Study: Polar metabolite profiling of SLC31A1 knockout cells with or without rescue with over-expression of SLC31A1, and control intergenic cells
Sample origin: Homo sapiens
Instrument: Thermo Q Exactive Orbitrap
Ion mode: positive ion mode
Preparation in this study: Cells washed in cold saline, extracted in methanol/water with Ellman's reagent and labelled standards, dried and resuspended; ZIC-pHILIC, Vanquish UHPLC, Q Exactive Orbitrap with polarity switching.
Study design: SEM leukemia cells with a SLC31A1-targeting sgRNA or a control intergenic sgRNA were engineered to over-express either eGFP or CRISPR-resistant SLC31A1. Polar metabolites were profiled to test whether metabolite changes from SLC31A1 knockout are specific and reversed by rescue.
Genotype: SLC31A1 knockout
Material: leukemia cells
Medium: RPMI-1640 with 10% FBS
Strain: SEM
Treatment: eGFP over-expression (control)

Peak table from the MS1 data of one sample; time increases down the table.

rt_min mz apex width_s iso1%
7.10 256.129 1.8e5 22 -
7.10 141.102 1.7e5 10 -
7.13 182.048 1.3e6 11 -
7.13 371.055 8.0e5 11 -
7.13 132.066 6.9e5 19 -
7.13 171.040 6.3e5 13 -
7.13 146.027 4.0e5 14 -
7.13 204.087 3.7e5 70 -
7.13 109.076 3.5e5 14 -
7.13 188.103 3.3e5 17 -
7.13 356.218 3.2e5 10 -
7.13 165.127 2.6e5 10 -
7.13 242.077 2.5e5 11 -
7.13 267.038 2.4e5 10 -
7.13 262.112 2.0e5 24 -
7.13 243.207 1.8e5 6 -
7.13 120.102 1.7e5 17 -
7.16 187.108 2.3e6 16 9
7.16 123.097 1.4e6 13 -
7.16 282.083 7.3e5 10 -
7.16 118.083 5.0e5 8 -
7.16 140.034 4.6e5 10 -
7.16 96.081 3.1e5 16 -
7.16 733.558 1.9e5 8 -
7.18 144.987 3.6e5 11 -
7.18 235.913 2.1e5 14 -
7.21 84.044 8.0e5 19 -
7.21 354.202 3.2e5 32 -
7.21 100.076 2.4e5 38 -
7.21 140.126 2.2e5 32 -
7.24 299.119 2.3e5 17 -
7.24 204.160 2.2e5 17 -
7.24 184.181 2.0e5 29 -
7.26 116.064 1.8e6 22 -
7.26 116.039 1.2e6 16 -
7.26 116.056 9.2e5 19 -
7.26 126.102 6.4e5 11 -
7.26 244.094 5.7e5 14 -
7.26 260.197 3.5e5 37 -
7.26 141.139 2.6e5 25 -
7.26 229.191 2.6e5 16 -
7.26 119.083 2.5e5 14 -
7.29 116.103 2.2e6 6 -
7.29 84.044 6.5e5 43 -
7.29 122.088 4.8e5 14 -
7.29 103.039 4.3e5 13 -
7.29 469.400 2.9e5 21 -
7.29 245.150 2.3e5 43 -
7.29 762.596 2.2e5 10 -
7.32 116.036 2.4e6 6 -
7.32 116.059 1.3e6 19 -
7.32 116.079 1.2e6 16 -
7.32 116.061 9.3e5 24 -
7.32 310.176 6.2e5 29 -
7.32 207.626 2.1e5 17 -
7.32 89.107 1.9e5 17 -
7.32 91.735 1.8e5 8 -
7.34 137.035 2.0e6 13 -
7.34 221.017 4.4e5 24 -
7.34 778.518 2.4e5 25 -
7.37 116.077 2.2e6 16 -
7.37 116.062 1.0e6 22 -
7.37 116.080 1.0e6 13 -
7.37 219.019 8.3e5 24 -
7.37 115.934 5.1e5 21 -
7.37 501.390 3.5e5 25 -
7.37 126.091 3.3e5 40 -
7.37 257.149 3.2e5 33 -
7.37 163.111 2.2e5 13 -
7.39 836.916 2.6e6 8 -
7.39 159.076 2.5e6 8 -
7.39 440.944 2.1e6 6 -
7.39 176.092 1.6e6 21 13
7.39 97.076 1.4e6 8 -
7.39 173.092 1.2e6 10 -
7.39 204.123 1.1e6 13 -
7.39 137.082 1.1e6 13 -
7.39 381.137 1.0e6 27 -
7.39 86.096 1.0e6 8 -
7.39 136.087 9.5e5 14 -
7.39 150.058 8.9e5 8 -
7.39 193.108 7.0e5 10 -
7.39 122.080 6.4e5 19 -
7.39 125.082 6.3e5 17 -
7.39 165.114 5.9e5 16 -
7.39 116.093 3.9e5 17 -
7.39 116.049 3.3e5 21 -
7.39 116.044 3.0e5 13 -
7.39 270.145 2.5e5 45 -
7.39 172.097 2.4e5 38 -
7.42 121.087 6.5e5 19 -
7.42 124.089 3.6e5 16 -
7.42 98.060 2.1e5 22 -
7.45 116.090 5.7e5 17 -
7.45 116.087 3.5e5 24 -
7.45 116.097 3.5e5 17 -
7.45 116.207 3.4e5 22 -
7.45 160.035 3.0e5 13 -
7.45 174.149 1.9e5 77 -
7.47 327.158 8.5e5 24 -
7.47 116.057 7.4e5 22 -
7.47 375.224 3.0e5 13 -
7.47 169.133 2.9e5 135 -
7.47 403.119 2.1e5 16 -
7.47 288.119 2.1e5 11 -
7.50 116.082 1.2e6 17 -
7.50 159.096 3.1e5 22 -
7.50 71.073 2.7e5 16 -
7.53 182.092 9.6e5 16 -
7.53 195.038 5.1e5 21 -
7.55 189.123 1.3e6 19 -
7.58 184.060 1.6e6 21 -
7.58 247.092 1.1e6 21 -
7.58 215.175 9.8e5 13 -
7.58 172.108 9.6e5 22 -
7.58 786.165 6.2e5 19 -
7.58 178.061 2.7e5 16 -
7.58 186.040 2.5e5 11 -
7.58 257.124 1.9e5 22 -
7.58 269.099 1.9e5 46 -
7.58 762.596 1.8e5 19 -
7.58 178.144 1.7e5 19 -
7.61 196.072 1.9e6 16 -
7.61 212.102 1.2e6 19 12
7.61 343.234 5.2e5 16 -
7.61 191.111 2.6e5 46 -
7.61 149.082 2.3e5 27 -
7.61 382.140 1.7e5 10 -
7.63 122.081 1.7e6 11 -
7.63 229.155 1.1e6 19 17
7.63 188.092 5.8e5 21 -
7.63 151.098 2.5e5 8 -
7.63 131.162 2.3e5 16 -
7.63 196.108 2.1e5 10 -
7.63 230.077 2.0e5 21 -
7.63 137.060 2.0e5 10 -
7.63 129.092 2.0e5 11 -
7.63 181.061 1.7e5 21 -
7.66 191.105 2.2e6 14 -
7.66 202.119 1.1e6 18 -
7.66 230.102 3.4e5 21 -
7.66 172.072 2.8e5 14 -
7.66 223.108 2.3e5 13 -
7.66 787.168 2.2e5 14 -
7.66 126.074 1.7e5 24 -
7.69 127.076 1.5e6 14 -
7.69 156.074 1.2e6 13 -
7.69 202.071 1.0e6 21 -
7.69 169.061 1.0e6 22 -
7.69 118.065 8.7e5 18 -
7.69 182.092 8.3e5 14 -
7.69 144.096 5.9e5 13 -
7.69 150.998 5.4e5 13 -
7.69 121.065 4.9e5 13 -
7.69 170.081 3.9e5 24 -
7.69 235.913 3.5e5 50 -
7.69 194.113 3.2e5 11 -
7.69 110.060 2.9e5 19 -
7.69 192.117 2.8e5 8 -
7.69 237.109 2.8e5 26 -
7.69 230.066 2.7e5 22 -
7.69 290.269 2.7e5 69 -
7.69 142.086 2.7e5 22 -
7.69 166.086 2.4e5 50 -
7.69 100.076 2.3e5 62 -
7.69 379.050 2.1e5 11 -
7.69 533.983 2.1e5 13 -
7.69 247.202 2.0e5 73 -
7.69 233.135 1.9e5 11 -
7.69 254.175 1.7e5 53 -
7.71 146.081 1.1e6 19 -
7.71 190.084 1.1e6 16 -
7.71 189.094 8.3e5 16 -
7.71 150.076 6.0e5 18 -
7.71 200.103 5.2e5 37 -
7.71 190.071 3.9e5 24 -
7.71 154.061 3.6e5 19 -
7.71 229.191 3.1e5 24 -
7.71 243.098 3.1e5 72 -
7.71 115.050 2.7e5 19 -
7.71 303.100 2.6e5 8 -
7.71 354.337 2.0e5 72 -
7.71 186.149 1.7e5 11 -
7.71 758.570 1.7e5 43 -
7.74 431.385 3.0e5 54 -
7.74 391.128 2.0e5 35 -
7.74 156.138 2.0e5 69 -
7.74 336.326 1.9e5 18 -
7.74 293.061 1.8e5 19 -
7.74 233.077 1.7e5 6 -
7.77 189.080 1.1e6 10 -
7.77 189.096 1.0e6 14 -
7.77 124.063 5.8e5 16 -
7.77 162.107 4.5e5 18 -
7.77 133.061 3.1e5 19 -
7.77 173.129 2.3e5 81 -
7.77 810.600 2.1e5 16 -
7.77 128.034 1.7e5 32 -
7.79 170.129 1.8e6 26 9
7.79 201.051 1.8e6 19 10
